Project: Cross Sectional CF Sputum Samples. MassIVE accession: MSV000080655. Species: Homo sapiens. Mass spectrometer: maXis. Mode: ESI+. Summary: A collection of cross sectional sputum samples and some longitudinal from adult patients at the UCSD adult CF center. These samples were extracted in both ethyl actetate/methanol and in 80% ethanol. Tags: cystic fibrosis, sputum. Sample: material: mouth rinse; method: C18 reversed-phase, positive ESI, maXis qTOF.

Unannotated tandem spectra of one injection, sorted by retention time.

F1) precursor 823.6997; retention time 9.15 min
[184.0731, 514]
[185.0776, 46]
[423.3449, 1000]
[424.3487, 247]
[425.3486, 95]

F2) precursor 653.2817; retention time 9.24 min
[48.9668, 105]
[99.0253, 128]
[134.0888, 105]
[145.1044, 105]
[147.1193, 144]
[255.0251, 126]
[311.0888, 139]
[312.0901, 93]
[329.0959, 171]
[330.0958, 144]
[352.9972, 120]
[379.9592, 93]
[393.0928, 201]
[394.0842, 149]
[409.0649, 241]
[415.2526, 94]
[485.0862, 217]
[541.1545, 545]
[597.2221, 1000]
[598.2225, 305]
[599.2195, 193]
[600.2878, 102]
[637.3041, 883]
[638.3029, 327]
[639.3157, 163]
[650.4186, 97]
[651.4268, 104]
[653.2822, 492]

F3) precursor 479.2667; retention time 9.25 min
[104.0093, 122]
[134.0244, 107]
[135.0065, 152]
[151.0133, 98]
[156.9854, 94]
[161.2052, 91]
[162.0468, 107]
[176.0630, 87]
[184.8866, 120]
[184.9858, 148]
[185.8926, 115]
[187.0083, 130]
[214.9941, 128]
[218.9264, 83]
[226.9520, 91]
[232.0655, 115]
[254.8380, 109]
[271.2694, 87]
[281.3073, 87]
[335.2214, 89]
[337.1041, 154]
[345.1611, 113]
[346.7880, 122]
[347.7956, 94]
[407.1984, 89]
[424.1837, 96]
[477.3173, 120]
[479.2697, 1000]

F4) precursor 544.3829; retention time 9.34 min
[88.0213, 131]
[114.8951, 117]
[120.0898, 162]
[133.0823, 115]
[151.0766, 175]
[159.0392, 120]
[161.0646, 120]
[163.0527, 140]
[176.0652, 126]
[179.0719, 137]
[183.0704, 160]
[184.8855, 117]
[189.0519, 131]
[207.0646, 291]
[208.0661, 131]
[219.1291, 115]
[225.0753, 1000]
[226.0818, 142]
[263.1375, 188]
[281.0036, 115]
[281.1319, 215]
[300.9289, 120]
[301.8020, 126]
[342.7789, 135]
[434.2483, 122]
[476.9605, 122]
[479.3557, 117]
[490.0826, 162]

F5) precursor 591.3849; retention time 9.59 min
[133.0917, 106]
[140.0839, 106]
[146.0949, 114]
[148.0016, 104]
[184.8855, 233]
[194.0181, 110]
[207.0586, 129]
[242.8440, 196]
[263.1617, 116]
[272.1210, 141]
[287.9102, 122]
[314.2356, 133]
[320.8562, 116]
[327.3336, 118]
[342.3044, 129]
[453.1996, 137]
[461.2435, 202]
[462.2498, 114]
[475.8932, 102]
[477.3258, 182]
[477.3578, 169]
[478.2813, 102]
[479.2564, 331]
[480.2653, 102]
[481.2752, 106]
[554.2470, 108]
[589.4729, 147]
[591.3840, 1000]

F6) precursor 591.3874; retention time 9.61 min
[109.1020, 125]
[162.0518, 113]
[172.0035, 134]
[177.0112, 106]
[181.0488, 104]
[181.0889, 119]
[195.0110, 106]
[207.1362, 111]
[230.9736, 165]
[233.0234, 125]
[260.1299, 150]
[291.7483, 115]
[307.9250, 127]
[309.2765, 115]
[310.3402, 102]
[329.2460, 177]
[424.2124, 111]
[432.2711, 104]
[462.2377, 142]
[477.3217, 115]
[509.2475, 111]
[587.5785, 127]
[588.4462, 184]
[588.5137, 121]
[588.5577, 242]
[589.3994, 127]
[589.5399, 140]
[591.3843, 1000]

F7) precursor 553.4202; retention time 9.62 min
[95.0902, 190]
[107.0517, 160]
[163.1087, 137]
[179.1078, 158]
[180.1351, 132]
[190.0160, 137]
[190.1234, 376]
[199.0934, 147]
[204.1335, 299]
[207.1018, 165]
[208.1348, 261]
[216.0973, 222]
[223.0668, 135]
[226.2518, 132]
[232.0746, 160]
[234.1132, 652]
[235.1159, 147]
[236.1273, 1000]
[237.1340, 321]
[252.1211, 201]
[253.1254, 233]
[254.1410, 744]
[255.1411, 259]
[270.1313, 137]
[272.1476, 137]
[276.1227, 259]
[400.1094, 141]
[551.6255, 188]

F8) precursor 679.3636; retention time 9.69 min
[96.9681, 128]
[135.0042, 137]
[162.0468, 126]
[176.0604, 126]
[212.0545, 128]
[223.0566, 285]
[231.1747, 139]
[240.0489, 160]
[271.2004, 322]
[271.2433, 139]
[279.1147, 457]
[335.1743, 151]
[336.1864, 224]
[337.1893, 151]
[371.1490, 132]
[394.1829, 139]
[422.4250, 142]
[453.1335, 326]
[509.1833, 573]
[510.1910, 135]
[511.1469, 153]
[517.0875, 132]
[565.2454, 306]
[566.2472, 288]
[622.3152, 233]
[643.2944, 224]
[676.3214, 1000]
[677.3236, 235]

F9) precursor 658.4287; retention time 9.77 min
[90.9788, 54]
[133.0652, 113]
[142.0577, 61]
[176.0654, 53]
[177.0923, 162]
[200.1463, 90]
[201.1168, 59]
[216.0984, 59]
[228.1353, 83]
[246.1506, 97]
[247.1335, 81]
[256.1329, 54]
[274.1396, 105]
[292.1527, 188]
[292.1983, 54]
[293.1547, 70]
[294.1623, 54]
[310.1664, 190]
[314.1827, 63]
[403.2124, 54]
[426.2665, 66]
[486.2754, 139]
[546.3034, 137]
[547.2994, 65]
[598.4123, 195]
[598.5864, 57]
[643.2955, 76]
[658.4282, 1000]

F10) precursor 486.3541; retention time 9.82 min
[153.0128, 113]
[158.9638, 103]
[176.0625, 118]
[182.9012, 109]
[184.8845, 118]
[185.8894, 109]
[199.0984, 128]
[216.9918, 136]
[223.1105, 118]
[226.9552, 126]
[244.0875, 109]
[252.8704, 151]
[262.1022, 313]
[263.1000, 109]
[305.1278, 190]
[321.1228, 138]
[342.9183, 128]
[353.1909, 118]
[357.2786, 118]
[361.1917, 423]
[362.1933, 124]
[374.2283, 617]
[375.2300, 163]
[376.2293, 130]
[417.2566, 289]
[473.3136, 140]
[484.4695, 128]
[486.3548, 1000]

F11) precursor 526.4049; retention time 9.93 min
[80.9482, 149]
[133.0649, 355]
[133.0839, 141]
[147.0118, 123]
[148.9318, 123]
[162.0517, 121]
[171.0141, 154]
[176.0655, 128]
[177.0909, 1000]
[178.0984, 225]
[184.8852, 149]
[185.8925, 119]
[195.1079, 110]
[215.1338, 130]
[252.8773, 195]
[252.9721, 154]
[284.8087, 234]
[296.9011, 108]
[342.7607, 119]
[345.2347, 128]
[346.7840, 110]
[360.3180, 123]
[361.3338, 106]
[381.3241, 113]
[392.4557, 130]
[422.4451, 104]
[489.0844, 106]
[523.5947, 108]

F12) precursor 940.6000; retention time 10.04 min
[147.0144, 150]
[175.0330, 174]
[204.0179, 219]
[232.8533, 182]
[260.8130, 132]
[264.8479, 169]
[272.0621, 179]
[292.9580, 145]
[360.6917, 166]
[416.1561, 179]
[417.1787, 150]
[429.7450, 156]
[474.2513, 145]
[496.9455, 135]
[529.3229, 251]
[564.2274, 158]
[604.6962, 132]
[642.4333, 143]
[675.2965, 132]
[677.5042, 135]
[750.4234, 135]
[752.7906, 164]
[807.4898, 156]
[817.5761, 143]
[822.3177, 153]
[937.5991, 177]
[937.7270, 153]
[940.6045, 1000]

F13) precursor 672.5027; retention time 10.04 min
[133.0660, 149]
[150.9375, 125]
[156.0800, 186]
[162.9963, 144]
[166.0900, 121]
[177.0908, 1000]
[182.8935, 119]
[184.8883, 125]
[190.0213, 138]
[234.0014, 132]
[238.0786, 121]
[239.0919, 140]
[264.1496, 132]
[280.0882, 130]
[283.3212, 117]
[284.8088, 119]
[295.9086, 134]
[342.7669, 209]
[350.7973, 132]
[355.1707, 121]
[367.2870, 121]
[372.9585, 125]
[398.1987, 161]
[419.1095, 132]
[459.2589, 123]
[467.3673, 138]
[469.3592, 123]
[491.3291, 125]

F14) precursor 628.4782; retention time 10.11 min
[61.0904, 101]
[89.0596, 103]
[123.0798, 117]
[133.0658, 222]
[134.0865, 117]
[140.8569, 151]
[147.0457, 119]
[149.0872, 113]
[172.9878, 121]
[177.0907, 1000]
[178.0918, 109]
[206.8883, 123]
[221.1410, 113]
[226.0216, 119]
[226.9528, 158]
[232.0716, 125]
[233.0295, 158]
[234.0928, 107]
[260.9449, 117]
[262.8398, 137]
[314.8530, 109]
[341.2071, 99]
[342.7795, 113]
[368.8090, 127]
[416.2782, 125]
[425.2325, 97]
[458.7909, 139]
[459.2721, 115]

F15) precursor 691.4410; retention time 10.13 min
[123.1152, 87]
[201.1267, 103]
[233.0232, 102]
[233.0799, 139]
[251.0909, 198]
[251.1925, 139]
[263.1656, 106]
[269.1033, 123]
[293.9019, 93]
[307.1544, 120]
[325.1674, 136]
[351.8711, 108]
[367.7907, 96]
[368.8971, 114]
[377.2714, 94]
[404.7916, 96]
[405.7441, 87]
[437.1914, 94]
[459.8308, 88]
[493.7742, 97]
[519.2937, 154]
[575.3489, 112]
[579.3118, 90]
[631.4186, 162]
[633.4373, 103]
[688.4709, 117]
[689.4728, 243]
[691.4374, 1000]

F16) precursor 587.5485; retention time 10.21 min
[90.9777, 102]
[135.0071, 122]
[162.0545, 115]
[163.0023, 105]
[165.0926, 113]
[167.0138, 132]
[173.0768, 113]
[176.0684, 120]
[177.0914, 290]
[179.0696, 115]
[190.8967, 109]
[193.0451, 102]
[200.9547, 115]
[216.9188, 100]
[226.9820, 113]
[233.0230, 109]
[236.9821, 111]
[244.0138, 133]
[255.2318, 109]
[268.8391, 105]
[295.8987, 130]
[314.8743, 126]
[338.2311, 103]
[339.9149, 126]
[401.8372, 120]
[415.2448, 107]
[441.2959, 124]
[587.5488, 1000]

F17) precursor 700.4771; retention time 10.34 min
[83.0597, 110]
[159.1396, 110]
[163.0021, 128]
[177.1131, 124]
[191.9196, 106]
[200.1184, 104]
[226.9498, 188]
[258.8191, 126]
[258.9160, 106]
[273.1059, 104]
[298.9684, 132]
[308.9373, 106]
[320.1491, 172]
[321.1459, 135]
[332.0188, 106]
[338.9696, 126]
[350.8347, 104]
[402.7458, 110]
[412.1109, 113]
[430.1408, 112]
[446.7231, 108]
[458.9311, 115]
[528.3214, 143]
[529.3323, 144]
[565.1818, 110]
[596.8566, 113]
[640.4540, 137]
[700.4713, 1000]

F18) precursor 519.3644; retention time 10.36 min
[104.0091, 106]
[120.0027, 130]
[124.0862, 128]
[138.9169, 140]
[148.9413, 125]
[158.9639, 104]
[186.8965, 123]
[189.1726, 132]
[195.0911, 108]
[208.0580, 125]
[215.1307, 104]
[216.9248, 115]
[232.0741, 119]
[242.8532, 102]
[244.8461, 113]
[253.1046, 104]
[258.8325, 117]
[270.3170, 106]
[279.1870, 106]
[325.1682, 109]
[333.1603, 106]
[336.9883, 125]
[383.1892, 106]
[407.2383, 392]
[407.2859, 149]
[408.2380, 164]
[515.2032, 102]
[519.3652, 1000]

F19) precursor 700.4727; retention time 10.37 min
[155.8018, 131]
[158.9639, 149]
[223.1552, 131]
[226.9476, 203]
[233.0211, 131]
[256.1371, 149]
[265.1680, 133]
[268.1967, 131]
[268.8515, 144]
[274.1378, 123]
[301.9020, 133]
[311.3104, 136]
[320.1521, 256]
[339.2938, 168]
[347.1947, 131]
[382.1276, 136]
[392.2585, 133]
[411.7592, 133]
[443.3047, 129]
[450.1322, 164]
[455.1608, 144]
[455.3008, 155]
[471.0958, 127]
[528.3278, 245]
[558.8425, 131]
[606.3783, 133]
[640.4496, 138]
[700.4779, 1000]

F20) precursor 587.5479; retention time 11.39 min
[95.0921, 139]
[104.0113, 102]
[158.9627, 280]
[163.0000, 126]
[167.9294, 110]
[176.0661, 148]
[184.8857, 124]
[196.8668, 161]
[198.8717, 108]
[208.8906, 152]
[216.9238, 241]
[218.9233, 117]
[222.8616, 146]
[226.9532, 221]
[226.9758, 117]
[233.0318, 168]
[233.1750, 110]
[241.0076, 117]
[242.8504, 106]
[243.9886, 113]
[260.8195, 139]
[266.8477, 113]
[284.8155, 121]
[337.1092, 128]
[369.0568, 104]
[473.1438, 110]
[562.1188, 148]
[587.5486, 1000]

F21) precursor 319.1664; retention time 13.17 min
[105.0620, 83]
[107.0610, 119]
[164.0774, 117]
[166.0900, 91]
[166.1182, 100]
[175.0804, 91]
[176.0767, 89]
[178.0679, 82]
[184.8896, 145]
[186.0687, 114]
[188.9104, 97]
[210.1019, 100]
[211.0856, 77]
[212.1048, 169]
[213.1143, 425]
[214.1178, 165]
[219.1351, 80]
[223.0802, 112]
[225.9317, 102]
[236.1033, 148]
[237.1121, 325]
[238.1139, 140]
[239.0949, 105]
[261.1120, 105]
[278.1386, 237]
[295.0543, 97]
[302.1338, 79]
[319.1661, 1000]

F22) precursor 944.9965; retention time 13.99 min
[359.1109, 538]
[469.8365, 337]
[482.9001, 558]
[523.6205, 337]
[527.7545, 471]
[571.5977, 433]
[605.8836, 519]
[665.7365, 346]
[675.6048, 423]
[690.8869, 587]
[699.7982, 356]
[707.6080, 385]
[718.7616, 327]
[724.7376, 394]
[725.1498, 404]
[746.8506, 308]
[747.6494, 298]
[747.7908, 337]
[751.8134, 529]
[775.8600, 308]
[793.6912, 500]
[806.5453, 625]
[835.4050, 606]
[843.9995, 337]
[845.8832, 404]
[937.7131, 385]
[943.1530, 346]
[945.0090, 1000]
